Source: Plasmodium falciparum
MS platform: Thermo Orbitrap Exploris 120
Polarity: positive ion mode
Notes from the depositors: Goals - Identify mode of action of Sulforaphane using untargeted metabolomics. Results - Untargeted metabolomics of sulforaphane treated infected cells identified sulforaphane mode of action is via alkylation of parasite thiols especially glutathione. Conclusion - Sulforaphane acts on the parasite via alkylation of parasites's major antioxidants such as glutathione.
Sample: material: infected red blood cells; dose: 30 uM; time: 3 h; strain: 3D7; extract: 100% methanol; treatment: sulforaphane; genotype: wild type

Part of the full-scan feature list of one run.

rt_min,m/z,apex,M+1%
18.30,100.112,6.3e5,-
18.30,784.585,5.7e5,-
18.30,194.117,3.7e5,-
18.30,210.124,3.2e5,-
18.30,680.729,2.7e5,-
18.30,234.912,2.5e5,-
18.32,340.273,6.1e5,-
18.32,348.257,5.5e5,-
18.32,340.249,4.1e5,-
18.32,178.144,3.7e5,-
18.32,340.277,2.6e5,-
18.33,77.944,3.7e5,-
18.33,778.616,3.2e5,-
18.33,187.144,2.7e5,-
18.35,326.281,2.5e5,-
18.36,453.412,3.2e5,-
18.38,411.780,9.7e5,-
18.38,328.842,4.6e5,-
18.38,113.071,4.6e5,-
18.38,314.220,3.3e5,-
18.38,417.775,3.2e5,-
18.38,475.873,2.6e5,-
18.39,81.045,2.2e6,-
18.39,413.779,1.6e6,-
18.39,415.777,1.0e6,-
18.39,504.710,5.0e5,-
18.39,132.102,4.8e5,-
18.39,693.735,3.9e5,-
18.39,782.569,3.2e5,-
18.39,103.956,2.5e5,-
18.39,186.124,2.5e5,-
18.41,808.584,2.5e5,-
18.42,758.570,1.1e6,49
18.42,774.601,1.1e6,-
18.42,785.589,2.9e5,-
18.42,785.653,2.4e5,-
18.44,81.045,2.3e6,-
18.44,373.233,1.9e6,21
18.44,222.112,7.9e5,-
18.44,194.887,6.3e5,-
